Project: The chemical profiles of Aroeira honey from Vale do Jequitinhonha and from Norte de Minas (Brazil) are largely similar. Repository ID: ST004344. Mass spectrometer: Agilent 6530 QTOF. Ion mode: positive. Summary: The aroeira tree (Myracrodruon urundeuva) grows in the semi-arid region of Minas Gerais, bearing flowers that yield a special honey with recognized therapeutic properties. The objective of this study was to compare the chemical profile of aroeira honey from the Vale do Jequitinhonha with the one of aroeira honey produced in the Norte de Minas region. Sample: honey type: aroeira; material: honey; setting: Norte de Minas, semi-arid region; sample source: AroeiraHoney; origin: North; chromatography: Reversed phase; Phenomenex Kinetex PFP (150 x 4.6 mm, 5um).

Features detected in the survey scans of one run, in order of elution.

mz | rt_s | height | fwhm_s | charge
165.090 | 673 | 2.8e3 | 5 | -
251.091 | 673 | 2.4e3 | 7 | -
269.137 | 673 | 1.5e3 | 6 | -
365.105 | 673 | 1.3e3 | 6 | -
132.101 | 673 | 1.1e3 | 19 | -
179.069 | 673 | 1.0e3 | 4 | -
160.991 | 673 | 4.2e3 | 5 | -
251.087 | 673 | 2.8e3 | 3 | -
350.101 | 673 | 1.4e3 | 26 | -
279.121 | 673 | 1.1e3 | 4 | -
311.144 | 673 | 1.0e3 | 4 | -
143.060 | 673 | 1.0e3 | 14 | -
144.102 | 673 | 1.0e3 | 12 | -
312.121 | 674 | 1.8e3 | 5 | -
313.174 | 674 | 1.4e3 | 19 | -
370.134 | 674 | 1.1e3 | 4 | -
289.127 | 674 | 1.1e3 | 8 | -
361.145 | 674 | 1.1e3 | 5 | -
348.082 | 674 | 9.9e2 | 5 | -
299.139 | 674 | 2.7e3 | 4 | 1
371.166 | 675 | 2.3e3 | 8 | -
360.274 | 675 | 1.9e3 | 4 | -
285.129 | 675 | 1.0e3 | 6 | -
213.138 | 675 | 2.5e3 | 5 | -
182.190 | 675 | 1.7e3 | 7 | -
116.973 | 675 | 1.3e3 | 3 | -
361.184 | 675 | 1.0e3 | 4 | -
153.134 | 676 | 1.2e3 | 6 | -
118.918 | 676 | 2.9e3 | 38 | -
144.043 | 676 | 2.8e3 | 6 | -
102.127 | 676 | 2.2e3 | 56 | -
244.941 | 676 | 1.6e3 | 27 | -
229.142 | 676 | 1.4e3 | 15 | -
237.109 | 676 | 1.2e3 | 4 | -
199.999 | 676 | 1.1e3 | 4 | -
363.121 | 676 | 1.1e3 | 7 | -
261.042 | 676 | 1.0e3 | 5 | -
118.065 | 677 | 2.6e3 | 5 | -
244.939 | 677 | 1.6e3 | 7 | -
303.148 | 677 | 1.1e3 | 12 | -
255.086 | 677 | 1.1e3 | 7 | -
124.990 | 677 | 9.7e2 | 21 | -
239.125 | 677 | 1.9e3 | 7 | -
253.105 | 678 | 1.8e3 | 8 | -
141.958 | 678 | 1.4e3 | 41 | -
109.101 | 678 | 3.4e3 | 8 | -
136.113 | 678 | 1.8e3 | 5 | -
279.158 | 678 | 1.7e3 | 38 | -
201.123 | 678 | 1.4e3 | 31 | -
167.106 | 678 | 9.9e2 | 19 | -
133.049 | 678 | 9.5e2 | 6 | -
446.172 | 679 | 1.9e3 | 7 | -
289.131 | 679 | 1.5e3 | 8 | -
162.110 | 679 | 1.3e3 | 7 | -
116.974 | 679 | 1.2e3 | 8 | -
335.137 | 679 | 1.2e3 | 5 | -
447.175 | 679 | 1.2e3 | 4 | -
217.051 | 679 | 1.0e3 | 3 | -
111.091 | 679 | 1.3e3 | 10 | -
243.120 | 679 | 1.3e3 | 4 | -
128.142 | 679 | 1.2e3 | 3 | -
299.109 | 679 | 1.1e3 | 4 | -
211.130 | 680 | 2.2e3 | 6 | -
273.100 | 680 | 1.8e3 | 6 | -
254.080 | 680 | 1.6e3 | 4 | -
179.068 | 680 | 1.5e3 | 6 | -
308.089 | 680 | 1.4e3 | 22 | -
277.067 | 680 | 1.2e3 | 3 | -
215.127 | 680 | 1.1e3 | 18 | -
227.128 | 680 | 1.9e3 | 3 | -
159.083 | 680 | 1.3e3 | 10 | -
122.126 | 680 | 1.2e3 | 5 | -
317.157 | 680 | 1.1e3 | 5 | -
317.119 | 680 | 1.0e3 | 4 | -
371.149 | 681 | 3.0e3 | 3 | -
221.117 | 681 | 1.2e3 | 4 | -
181.121 | 681 | 1.1e3 | 7 | -
361.186 | 681 | 1.1e3 | 4 | -
289.129 | 681 | 9.6e2 | 5 | -
362.191 | 682 | 3.2e3 | 4 | 2
701.392 | 682 | 1.6e3 | 4 | -
133.065 | 682 | 1.3e3 | 9 | -
126.968 | 682 | 1.3e3 | 3 | -
141.089 | 682 | 1.3e3 | 6 | -
127.039 | 682 | 1.2e3 | 29 | -
139.110 | 682 | 1.1e3 | 6 | -
151.074 | 682 | 1.1e3 | 9 | -
417.203 | 682 | 1.0e3 | 6 | -
370.173 | 682 | 1.3e3 | 4 | -
352.098 | 682 | 1.3e3 | 12 | -
144.080 | 682 | 1.2e3 | 5 | -
315.156 | 683 | 2.6e3 | 11 | -
388.164 | 683 | 2.4e3 | 6 | -
271.153 | 683 | 1.9e3 | 7 | -
211.063 | 683 | 1.7e3 | 9 | -
477.821 | 683 | 1.4e3 | 14 | -
348.086 | 683 | 1.3e3 | 5 | -
350.096 | 683 | 1.2e3 | 3 | -
252.026 | 683 | 3.1e3 | 5 | -
237.040 | 683 | 1.9e3 | 5 | -
